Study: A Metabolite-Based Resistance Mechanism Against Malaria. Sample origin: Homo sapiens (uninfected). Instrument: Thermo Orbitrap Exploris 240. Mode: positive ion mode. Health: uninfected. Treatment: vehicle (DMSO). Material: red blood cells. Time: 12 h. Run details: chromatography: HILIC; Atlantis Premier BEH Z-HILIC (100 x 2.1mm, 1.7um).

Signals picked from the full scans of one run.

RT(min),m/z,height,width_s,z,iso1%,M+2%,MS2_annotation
0.95,212.1489,1.4e6,4,-,-,-,
0.95,218.2111,1.2e6,3,-,-,-,
0.95,230.2475,1.2e6,4,-,-,-,
0.95,277.1043,1.2e6,3,-,-,-,
0.95,518.3223,1.1e6,3,-,-,-,
0.95,246.2424,1.0e6,3,-,-,-,
0.95,494.3234,9.6e5,3,-,-,-,
0.95,452.3129,9.5e5,3,-,-,-,
0.95,227.2115,9.3e5,3,-,-,-,
0.95,261.1304,8.6e5,3,-,-,-,
0.95,262.2373,8.0e5,3,-,-,-,
0.95,284.2063,7.6e5,12,-,-,-,
0.95,201.1383,7.4e5,14,1,15,-,
0.95,198.0758,6.5e5,4,-,-,-,
0.95,246.1696,6.5e5,3,-,-,-,
0.95,290.2686,6.4e5,3,-,-,-,
0.96,184.9852,9.0e5,7,-,-,-,
1.01,841.3328,9.6e5,4,-,-,-,
1.01,797.1059,8.9e5,4,-,-,-,
1.01,841.3887,8.7e5,5,-,-,-,
1.01,841.2774,8.6e5,4,-,-,-,
1.01,841.4441,7.6e5,4,-,-,-,
1.01,797.0531,7.4e5,4,-,-,-,
1.01,797.2109,7.4e5,5,-,-,-,
1.01,841.2218,7.0e5,5,-,-,-,
1.01,797.1579,6.5e5,5,-,-,-,
1.01,797.2637,6.4e5,4,-,-,-,
1.03,217.1042,1.6e6,7,1,8,-,
1.03,233.0782,8.2e5,10,1,8,7,
1.06,240.1802,3.0e6,10,1,12,-,
1.06,79.0210,1.0e6,3,-,-,-,
1.09,182.0808,7.3e5,16,1,12,-,C9H12NO3+
1.10,79.0210,9.3e6,3,-,-,-,
1.15,79.0210,1.1e7,6,-,-,-,
1.18,111.0914,1.0e6,5,-,-,-,C6H11N2+
1.20,79.0210,1.7e7,4,-,-,-,
1.21,79.0210,2.0e7,4,-,-,-,
1.24,79.0210,2.6e7,3,-,-,-,
1.27,79.0210,3.5e7,6,-,-,-,
1.27,74.0963,5.1e6,23,-,-,-,
1.27,123.0550,8.0e5,9,-,-,-,
1.38,332.3306,4.2e6,328,1,25,3,C23H42N [M]+
1.38,304.2994,1.8e6,381,1,24,3,C21H38N [M]+
1.38,300.2011,7.8e5,7,1,13,-,
1.40,400.3415,8.4e6,4,1,24,-,C23H46NO4+
1.40,426.3571,4.4e6,4,1,26,3,C25H48NO4+
1.40,258.0968,2.8e6,3,-,-,-,C11H16NO6+
1.40,424.3415,1.2e6,4,1,28,-,C25H46NO4+
1.40,428.3726,1.2e6,5,1,24,-,
1.40,361.1389,1.2e6,4,1,20,-,
1.40,372.3102,8.8e5,3,-,-,-,
1.41,79.0210,4.2e7,7,-,-,-,
1.41,130.1588,4.9e6,3,1,8,-,
1.41,239.1486,3.7e6,4,1,9,-,
1.41,256.1751,1.4e6,4,1,11,-,
1.41,284.2063,1.3e6,6,1,12,-,
1.41,274.2737,9.4e5,4,1,16,-,
1.44,79.0210,4.3e7,5,1,2,-,
1.44,195.1223,9.1e6,5,1,9,1,
1.44,240.1801,4.3e6,4,1,11,-,
1.47,79.0210,4.5e7,4,1,2,-,
1.49,74.0963,4.2e6,6,-,-,-,
1.50,79.0210,5.3e7,6,-,-,-,
1.52,616.1754,4.4e7,12,1,39,7,
1.52,614.1800,2.8e6,12,1,34,-,
1.52,657.2021,9.0e5,12,1,47,8,
1.52,707.2386,8.2e5,6,1,47,12,
1.52,68.5758,7.0e5,12,-,-,-,
1.55,79.0210,3.6e8,4,1,0,5,
1.55,694.1892,1.4e7,5,1,38,6,
1.55,361.1388,9.5e6,4,1,20,2,C18H21N2O6+
1.55,123.0551,8.3e6,4,1,7,-,
1.55,80.0243,7.3e6,4,1,2,4,
1.55,157.0349,6.1e6,3,-,-,-,
1.55,97.0394,3.0e6,4,-,-,-,C4H5N2O+
1.55,80.0204,3.0e6,5,1,4,11,
1.55,201.1383,2.3e6,4,-,-,-,
1.55,151.0962,1.4e6,4,-,-,-,
1.55,347.1232,1.2e6,4,-,-,-,
1.55,206.1383,1.2e6,3,-,-,-,
1.55,63.9976,1.1e6,4,-,-,-,
1.55,61.0105,9.6e5,4,-,-,-,
1.55,692.1940,9.6e5,4,1,35,-,
1.55,260.1852,8.5e5,6,1,18,-,
1.56,496.3389,1.2e7,4,1,23,4,LPC 16:0; C24H50NO7P [M+H]+
1.56,524.3701,4.1e6,4,1,25,-,LPC 18:0; C26H54NO7P [M+H]+
1.56,522.3544,1.8e6,4,1,27,-,LPC 18:1; C26H52NO7P [M+H]+
1.56,80.0203,1.4e6,6,1,9,23,
1.56,529.3984,1.0e6,4,1,22,-,
1.56,520.3390,6.8e5,4,-,-,-,LPC 18:2; C26H50NO7P [M+H]+
1.56,466.3283,6.3e5,4,-,-,-,C23H49NO6P+
1.58,79.0211,1.0e8,4,1,0,17,
1.58,68.4644,1.2e6,19,-,-,-,
1.58,684.1628,7.9e5,19,1,45,12,
1.58,60.0443,7.1e5,5,-,-,-,
1.61,79.0210,5.9e7,7,-,-,-,
1.66,139.0500,2.1e6,5,1,6,-,
1.69,79.0210,4.4e7,9,-,-,-,
1.70,220.1176,1.4e6,7,1,9,-,pantothenic acid; C9H17NO5 [M+H]+
1.77,169.0686,7.7e5,6,-,-,-,
1.81,169.0686,8.8e5,4,-,-,-,
1.83,150.0547,2.5e6,14,1,9,-,C8H8NO2+
1.86,168.0652,1.1e7,15,1,9,1,C8H10NO3+
1.88,60.0442,8.2e5,13,-,-,-,
1.91,79.0210,1.1e7,5,-,-,-,
1.91,246.1696,1.8e6,13,1,13,-,
1.97,79.0210,1.0e7,6,-,-,-,
1.97,258.1696,7.7e5,9,1,13,-,C13H24NO4+
2.06,79.0211,7.4e6,5,-,-,-,
2.09,79.0210,6.9e6,8,-,-,-,
2.09,302.1957,1.4e6,11,1,15,-,C15H28NO5+
2.18,74.0963,1.6e6,9,-,-,-,
2.22,79.0210,5.3e6,9,-,-,-,
2.26,170.0808,3.8e6,16,-,-,-,pyridoxine; C8H11NO3 [M+H]+
2.31,79.0210,4.5e6,6,-,-,-,
2.35,74.0962,2.8e6,7,-,-,-,
2.35,232.1539,2.0e6,19,1,12,-,CAR 4:0; C11H21NO4 [M+H]+
2.42,118.1224,1.3e6,6,-,-,-,N;N-Diethylethanolamine; C6H15NO [M+H]+
2.43,79.0210,3.8e6,12,-,-,-,
2.43,74.0963,2.9e6,6,1,5,-,
2.43,137.0455,2.1e6,4,-,-,-,
2.48,74.0963,2.9e6,4,1,5,-,
2.54,60.0442,8.9e5,45,-,-,-,
2.57,159.0274,3.9e6,16,1,6,-,
2.59,137.0455,4.7e7,6,-,-,-,
2.59,175.0013,3.8e6,16,1,6,8,
2.59,118.1224,3.7e6,13,1,1,-,N;N-Diethylethanolamine; C6H15NO [M+H]+
2.59,295.0657,1.8e6,14,1,11,-,
2.62,79.0210,2.9e6,6,-,-,-,
2.63,137.0455,5.2e7,6,1,0,-,
2.63,138.0488,2.9e6,16,1,2,-,
2.63,181.0829,8.4e5,17,1,7,-,
2.65,273.0839,3.1e6,13,1,12,-,
2.65,182.1033,1.2e6,18,-,-,-,
2.65,355.0628,6.4e5,12,1,19,-,
2.66,118.1225,3.1e6,6,-,-,-,N;N-Diethylethanolamine; C6H15NO [M+H]+
2.66,138.0425,7.9e5,9,1,6,-,
2.68,134.1174,2.0e6,13,1,7,-,C6H16NO2+
2.69,138.0425,6.4e5,5,-,-,-,
2.71,276.1007,7.8e5,15,-,-,-,
2.82,79.0210,2.3e6,9,-,-,-,
2.82,74.0963,1.7e6,18,-,-,-,
2.86,61.0395,8.8e5,12,1,4,-,
2.94,74.0963,1.7e6,8,-,-,-,
3.00,60.0442,9.3e5,27,-,-,-,
3.02,202.1798,2.7e6,16,1,11,1,4-Hydroxy-1-(2-hydroxyethyl)-2;2;6;6-tetramethylpiperidine; C11H23NO2 [M+H]+
3.05,79.0210,2.1e6,28,-,-,-,
3.06,247.1437,4.0e7,16,1,15,1,Hypaphorine; C14H18N2O2 [M+H]+
3.08,218.1383,2.4e7,7,-,-,-,
3.08,188.0703,4.1e6,16,1,12,1,
3.09,263.1386,4.9e6,29,1,15,-,C14H19N2O3+
3.14,74.0963,1.9e6,9,-,-,-,
3.17,114.0659,1.8e6,6,-,-,-,
3.20,74.0963,1.7e6,8,-,-,-,
3.20,60.0442,8.9e5,10,-,-,-,
3.22,218.1383,4.1e7,19,1,11,1,
3.30,114.0660,2.2e6,14,1,5,-,
3.36,104.1067,1.1e6,4,-,-,-,C5H14NO [M]+
3.40,74.0963,1.9e6,13,-,-,-,
3.48,104.1068,4.1e7,5,-,-,-,C5H14NO+
3.48,60.0443,8.6e5,19,-,-,-,
3.51,104.1068,5.8e7,3,1,0,-,C5H14NO+
3.54,104.1068,8.4e7,6,1,0,-,C5H14NO+
3.54,105.1100,4.2e6,5,1,2,-,
3.62,104.1044,9.2e5,4,-,-,-,
3.62,148.1137,8.9e5,18,1,6,-,
3.65,104.1068,1.2e8,6,1,0,-,C5H14NO [M]+
3.68,60.0443,7.9e5,11,-,-,-,
3.70,104.1068,1.2e8,5,1,5,-,C5H14NO+
3.73,60.0443,8.3e5,7,-,-,-,
3.74,104.1068,1.2e8,7,1,5,-,C5H14NO+
3.80,74.0963,1.4e6,11,-,-,-,
3.82,105.1100,4.0e6,4,-,-,-,
3.86,104.1067,5.3e7,5,1,0,-,C5H14NO [M]+
3.96,104.1068,9.4e6,4,-,-,-,C5H14NO [M]+
3.99,104.1069,6.3e6,5,-,-,-,Choline; C5H14NO [M]+
3.99,79.0210,8.9e5,23,-,-,-,
4.00,76.0755,1.1e6,3,-,-,-,
4.02,74.0963,1.9e6,19,-,-,-,
4.02,186.1485,8.5e5,44,1,12,-,C10H20NO2+
4.03,76.0755,4.1e6,3,-,-,-,
4.06,160.1329,1.5e7,17,1,9,-,C8H18NO2+
4.08,76.0755,6.0e6,3,-,-,-,
4.13,76.0755,9.5e6,7,-,-,-,
4.20,151.1439,7.5e5,18,1,6,-,C6H19N2O2+
4.22,76.0755,9.6e6,10,1,3,-,
4.31,204.1227,1.1e6,10,-,-,-,Acetylcarnitine; C9H17NO4 [M+H]+
4.34,76.0755,7.1e6,6,-,-,-,
4.34,161.1364,9.0e5,6,-,-,-,
4.36,79.0210,6.6e5,7,-,-,-,
4.37,76.0755,8.0e6,11,-,-,-,
4.40,90.0911,9.6e5,5,-,-,-,C4H12NO+
4.50,74.0963,1.3e6,4,-,-,-,
4.50,79.0210,6.2e5,15,-,-,-,
4.56,90.0911,1.4e6,9,1,4,-,C4H12NO+
4.71,132.1017,2.8e6,6,-,-,-,C6H14NO2+
4.77,132.1017,6.6e6,4,1,5,-,
4.79,86.0962,8.9e5,7,-,-,-,C5H12N+
4.81,120.0805,2.4e6,9,-,-,-,C8H10N+
4.82,166.0860,1.8e7,9,1,11,-,C9H12NO2+
